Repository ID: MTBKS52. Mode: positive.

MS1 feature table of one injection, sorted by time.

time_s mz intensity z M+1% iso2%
4 158.007 1.2e1 - - -
4 107.958 9.1e0 - - -
5 159.975 7.1e0 - - -
6 135.952 1.0e1 - - -
6 101.972 3.5e0 - - -
6 145.929 1.6e1 - - -
7 258.885 8.1e0 - - -
8 128.034 5.1e0 - - -
9 186.963 2.4e1 - - -
9 158.002 1.1e1 - - -
10 179.070 5.1e0 - - -
10 159.971 9.5e0 - - -
10 144.986 3.0e0 - - -
11 151.950 4.1e0 - - -
12 114.975 9.5e0 - - -
12 153.960 3.0e0 - - -
13 163.942 6.1e0 - - -
15 186.963 2.7e1 - - -
15 102.093 1.0e1 - - -
17 186.955 2.0e1 - - -
17 111.027 6.1e0 - - -
17 171.992 3.0e0 - - -
18 143.959 2.0e1 - - -
18 107.946 8.1e0 - - -
18 105.962 4.1e0 - - -
19 139.960 1.0e1 - - -
19 163.951 8.1e0 - - -
20 126.966 5.1e0 - - -
21 102.012 8.7e0 - - -
22 116.988 2.0e0 - - -
23 145.937 2.6e1 - - -
23 112.959 1.2e1 - - -
23 154.967 1.0e1 - - -
23 100.511 4.2e0 - - -
24 151.961 2.0e0 - - -
26 117.937 2.3e1 - - -
27 130.969 3.4e1 - - -
27 118.944 1.1e1 - - -
27 139.968 1.1e1 - - -
27 142.961 1.0e1 - - -
27 114.977 9.1e0 - - -
27 391.277 3.0e0 - - -
28 140.964 6.1e0 - - -
28 128.032 4.1e0 - - -
29 297.085 4.1e0 - - -
30 143.958 1.9e1 - - -
30 171.146 3.0e0 - - -
30 186.962 2.5e1 - - -
31 126.958 4.1e0 - - -
32 114.971 8.1e0 - - -
32 107.947 4.1e0 - - -
33 100.929 3.0e0 - - -
33 158.009 1.0e1 - - -
33 112.959 7.1e0 - - -
33 126.967 6.1e0 - - -
34 155.005 9.1e0 - - -
36 156.966 8.1e0 - - -
36 117.943 1.5e1 - - -
37 140.969 5.1e0 - - -
38 118.946 8.2e0 - - -
39 117.938 1.6e1 - - -
39 102.095 7.1e0 - - -
40 163.945 6.1e0 - - -
41 146.168 2.7e1 - - -
42 170.073 2.1e1 - - -
42 496.907 2.0e1 - - -
42 110.268 1.5e1 - - -
42 101.031 1.0e1 - - -
42 110.312 6.6e0 - - -
42 657.851 4.1e0 - - -
43 524.903 3.7e1 - - -
43 526.902 3.4e1 - - -
43 244.876 2.9e1 - - -
43 133.000 2.2e1 - - -
43 117.947 1.9e1 - - -
43 497.915 1.7e1 - - -
43 481.853 1.5e1 - - -
43 412.929 3.7e1 - - -
43 215.919 2.8e1 - - -
43 329.900 9.1e0 - - -
44 149.957 2.7e1 - - -
47 1504.321 3.4e1 - - -
52 202.956 1.3e1 - - -
53 127.042 3.0e1 - - -
53 159.057 3.4e1 - - -
55 129.053 1.9e1 - - -
56 115.040 2.2e1 - - -
56 184.078 1.1e1 - - -
57 836.130 3.5e1 - - -
57 189.044 3.1e1 - - -
57 115.044 2.2e1 - - -
57 106.049 9.1e0 - - -
58 1139.252 2.2e1 - - -
58 797.127 2.3e1 - - -
59 499.123 2.9e1 - - -
59 531.061 3.2e1 - - -
59 120.068 1.0e1 - - -
59 592.993 9.4e0 - - -
59 105.109 9.1e0 - - -
60 205.952 1.8e1 - - -
60 184.083 8.7e0 - - -
61 134.052 1.2e1 - - -
62 127.045 1.6e1 - - -
62 143.032 9.1e0 - - -
63 144.977 6.3e0 - - -
64 278.968 1.2e1 - - -
64 134.044 1.0e1 - - -
64 129.021 7.1e0 - - -
65 157.015 2.4e1 - - -
65 185.011 2.0e1 - - -
65 141.964 1.8e1 - - -
65 394.992 1.2e1 - - -
65 185.007 1.9e1 - - -
65 261.052 1.4e1 - - -
66 247.048 3.0e1 - - -
66 334.965 1.7e1 - - -
66 495.024 1.5e1 - - -
66 102.054 9.1e0 - - -
66 210.940 8.1e0 - - -
66 321.968 2.9e1 - - -
66 141.960 2.2e1 - - -
67 324.971 1.6e1 - - -
67 231.967 1.4e1 - - -
67 159.947 1.1e1 - - -
67 206.947 6.1e0 - - -
68 138.055 1.2e1 - - -
68 133.061 2.3e1 - - -
68 115.039 1.7e1 - - -
68 101.027 9.1e0 - - -
70 139.035 8.1e0 - - -
70 325.050 2.7e1 - - -
70 147.076 2.3e1 - - -
70 363.008 1.9e1 - - -
71 276.125 3.6e1 - - -
71 322.090 1.1e1 - - -
72 130.973 2.2e1 - - -
72 104.070 5.1e0 - - -
72 303.911 4.1e0 - - -
73 184.073 5.1e0 - - -
73 417.890 3.0e0 - - -
73 128.955 2.3e1 - - -
74 259.960 1.2e1 - - -
74 129.021 6.1e0 - - -
74 103.041 3.0e0 - - -
75 643.185 6.1e0 - - -
75 189.931 4.1e0 - - -
75 142.993 4.9e0 - - -
76 116.072 5.1e0 - - -
76 515.854 3.0e0 - - -
76 174.073 2.0e0 - - -
77 396.041 1.4e1 - - -
78 279.040 4.1e0 - - -
78 136.062 2.8e1 - - -
78 261.058 2.2e1 - - -
78 350.068 1.8e1 - - -
78 386.029 1.0e1 - - -
78 124.036 4.1e0 - - -
79 130.090 1.3e1 - - -
79 143.963 1.1e1 - - -
79 109.027 3.0e0 - - -
79 152.058 1.1e1 - - -
79 133.064 9.5e0 - - -
80 112.952 4.3e0 - - -
80 320.160 7.1e0 - - -
80 111.040 3.0e0 - - -
81 113.022 1.7e1 - - -
81 443.970 6.1e0 - - -
81 152.048 5.1e0 - - -
82 142.970 7.1e0 - - -
83 158.964 3.2e1 - - -
83 145.939 1.0e1 - - -
83 102.088 6.1e0 - - -
83 275.900 4.8e0 - - -
83 113.969 2.4e1 - - -
83 114.970 1.2e1 - - -
83 360.943 4.1e0 - - -
83 224.975 2.0e0 - - -
84 202.957 7.1e0 - - -
84 134.041 5.1e0 - - -
84 135.946 4.1e0 - - -
84 322.974 3.0e0 - - -
84 439.970 2.0e0 - - -
85 104.055 2.1e1 - - -
85 152.059 6.1e0 - - -
85 301.985 6.1e0 - - -
86 185.002 2.1e1 - - -
87 115.042 1.0e1 - - -
87 102.097 1.0e1 - - -
87 159.958 3.0e0 - - -
88 102.052 3.0e0 - - -
88 443.976 2.4e1 - - -
88 243.994 1.9e1 - - -
88 167.955 3.5e0 - - -
89 463.982 2.6e1 - - -
89 123.013 2.5e1 - - -
90 201.960 2.3e1 - - -
90 683.915 1.5e1 - - -
90 338.581 1.0e1 - - -
90 175.026 3.7e1 - - -
90 187.109 1.8e1 - - -
90 264.969 6.1e0 - - -
90 116.071 6.1e0 - - -
91 392.980 1.1e1 - - -
91 115.034 6.4e0 - - -
91 181.994 6.1e0 - - -
91 348.081 2.4e1 - - -
91 291.968 1.6e1 - - -
91 514.123 1.3e1 - - -
92 263.963 1.8e1 - - -
92 299.929 5.1e0 - - -
92 204.956 2.0e0 - - -
93 113.966 2.7e1 - - -
93 143.958 1.2e1 - - -
94 202.961 1.0e1 - - -
94 142.966 5.1e0 - - -
94 223.064 4.1e0 - - -
95 106.050 3.4e0 - - -
95 145.934 1.0e1 - - -
95 131.048 7.1e0 - - -
95 278.572 4.1e0 - - -
96 170.084 1.5e1 - - -
96 185.940 3.0e0 - - -
97 113.963 2.8e1 - - -
97 143.035 7.1e0 - - -
97 141.007 4.1e0 - - -
98 111.037 5.1e0 - - -
98 148.063 4.1e0 - - -
99 514.138 1.3e1 - - -
100 154.973 5.1e0 - - -
100 121.069 1.3e1 - - -
100 302.002 3.0e0 - - -
100 696.106 3.0e0 - - -
101 182.081 1.4e1 - - -
102 130.967 2.7e1 - - -
102 139.008 1.5e1 - - -
102 127.037 3.0e0 - - -
102 262.874 4.1e0 - - -
104 193.926 6.1e0 - - -
104 151.084 3.0e0 - - -
104 145.931 2.0e1 - - -
105 145.049 3.0e0 - - -
106 644.163 1.0e1 - - -
106 202.958 7.1e0 - - -
106 102.060 2.0e0 - - -
107 130.969 3.3e1 - - -
107 179.071 5.3e0 - - -
107 142.955 4.1e0 - - -
108 135.949 5.1e0 - - -
108 385.096 1.6e1 - - -
109 643.171 3.8e1 - - -
109 514.128 3.5e1 - - -
109 261.050 5.1e0 - - -
109 257.856 2.0e0 - - -
109 130.052 2.9e1 - - -
109 188.094 6.1e0 - - -
109 187.108 4.1e0 - - -
110 130.973 2.3e1 - - -
110 115.039 5.1e0 - - -
110 100.509 4.1e0 - - -
110 114.970 8.3e0 - - -
110 130.008 6.1e0 - - -
110 114.047 4.1e0 - - -
111 229.158 2.4e1 - - -
111 169.022 5.1e0 - - -
112 119.048 3.4e1 - - -
112 538.129 2.0e1 - - -
112 133.059 7.1e0 - - -
112 107.956 4.1e0 - - -
113 130.050 3.1e1 - - -
113 357.076 8.1e0 - - -
113 213.125 7.1e0 - - -
113 189.962 3.2e1 - - -
113 152.062 3.0e1 - - -
114 213.984 2.2e1 - - -
114 219.137 1.8e1 - - -
114 184.082 4.1e0 - - -
114 116.079 3.0e0 - - -
114 241.156 2.5e1 - - -
115 142.059 4.5e0 - - -
115 116.971 2.0e0 - - -
116 188.056 8.1e0 - - -
117 143.959 1.2e1 - - -
117 154.971 8.6e0 - - -
118 355.084 7.1e0 - - -
119 411.012 7.1e0 - - -
120 143.033 5.1e0 - - -
120 130.970 3.2e1 - - -
120 202.962 6.1e0 - - -
121 117.937 1.2e1 - - -
121 649.226 8.1e0 - - -
123 112.956 5.1e0 - - -
123 643.189 4.1e0 - - -
124 287.972 2.0e0 - - -
124 114.973 1.1e1 - - -
125 111.978 8.1e0 - - -
126 158.009 1.1e1 - - -
126 115.963 8.1e0 - - -
126 114.054 3.0e0 - - -
126 119.947 2.0e0 - - -
126 169.014 5.1e0 - - -
127 236.945 6.1e0 - - -
127 241.891 5.1e0 - - -
128 101.046 2.0e0 - - -
128 202.959 6.1e0 - - -
129 484.113 3.0e0 - - -
129 521.141 2.0e0 - - -
129 111.020 1.1e1 - - -
130 347.197 5.1e0 - - -
131 182.967 7.1e0 - - -
131 100.511 7.1e0 - - -
131 102.095 5.1e0 - - -
132 155.000 1.2e1 - - -
132 114.973 1.2e1 - - -
132 120.082 4.7e0 - - -
132 130.019 5.3e0 - - -
134 143.961 1.1e1 - - -
134 102.087 6.1e0 - - -
135 130.009 5.1e0 - - -
135 284.165 3.0e0 - - -
135 102.102 3.0e0 - - -
136 335.115 1.0e1 - - -
136 358.211 4.1e0 - - -
136 128.955 3.7e1 - - -
136 296.121 1.5e1 - - -
137 115.966 9.1e0 - - -
139 128.951 3.5e1 - - -
139 141.045 2.0e0 - - -
140 201.961 3.0e0 - - -
140 163.946 3.0e0 - - -
141 114.974 9.1e0 - - -
141 156.963 7.1e0 - - -
141 141.045 2.0e0 - - -
142 193.927 6.1e0 - - -
142 107.961 2.0e0 - - -
143 126.960 4.2e0 - - -
145 145.933 9.1e0 - - -
145 300.147 6.1e0 - - -
145 116.972 2.0e0 - - -
146 112.018 1.0e1 - - -
146 120.084 4.1e0 - - -
147 102.094 6.1e0 - - -
148 111.985 9.2e0 - - -
148 130.012 6.4e0 - - -
149 158.006 1.2e1 - - -
149 201.002 5.1e0 - - -
151 286.180 1.8e1 - - -
151 116.073 9.1e0 - - -
151 116.988 2.0e0 - - -
152 110.019 5.1e0 - - -
152 448.229 3.0e0 - - -
153 111.023 1.6e1 - - -
153 115.968 8.1e0 - - -
153 143.961 8.1e0 - - -
153 149.061 3.7e1 - - -
153 103.057 2.1e1 - - -
154 338.106 2.1e1 - - -
154 452.180 1.9e1 - - -
154 114.972 1.2e1 - - -
155 186.957 2.8e1 - - -
155 139.021 8.8e0 - - -
156 100.512 6.1e0 - - -
156 111.982 8.1e0 - - -
157 112.966 9.6e0 - - -
158 385.107 8.1e0 - - -
158 110.021 6.1e0 - - -
158 145.931 1.4e1 - - -
158 102.095 6.1e0 - - -
159 102.089 1.1e1 - - -
159 112.019 7.1e0 - - -
159 213.169 4.4e0 - - -
159 308.097 1.1e1 - - -
159 137.026 1.0e1 - - -
159 252.067 4.4e0 - - -
160 158.007 1.4e1 - - -
160 185.985 4.0e0 - - -
161 123.044 4.1e0 - - -
161 143.961 9.1e0 - - -
162 102.010 7.1e0 - - -
162 441.106 2.0e0 - - -
162 133.063 2.0e0 - - -
163 308.092 3.4e1 - - -
163 100.506 7.1e0 - - -
164 331.206 6.1e0 - - -
164 139.977 5.1e0 - - -
164 275.881 2.0e0 - - -
164 290.182 1.1e1 - - -
164 185.975 4.1e0 - - -
165 114.973 1.0e1 - - -
165 110.023 6.2e0 - - -
165 112.076 6.1e0 - - -
166 115.966 1.2e1 - - -
166 100.514 7.1e0 - - -
166 281.058 4.1e0 - - -
167 159.029 2.0e1 - - -
168 114.978 9.1e0 - - -
169 143.958 9.6e0 - - -
170 149.954 4.1e0 - - -
170 111.021 2.3e1 - - -
171 112.957 1.2e1 - - -
171 140.994 3.0e0 - - -
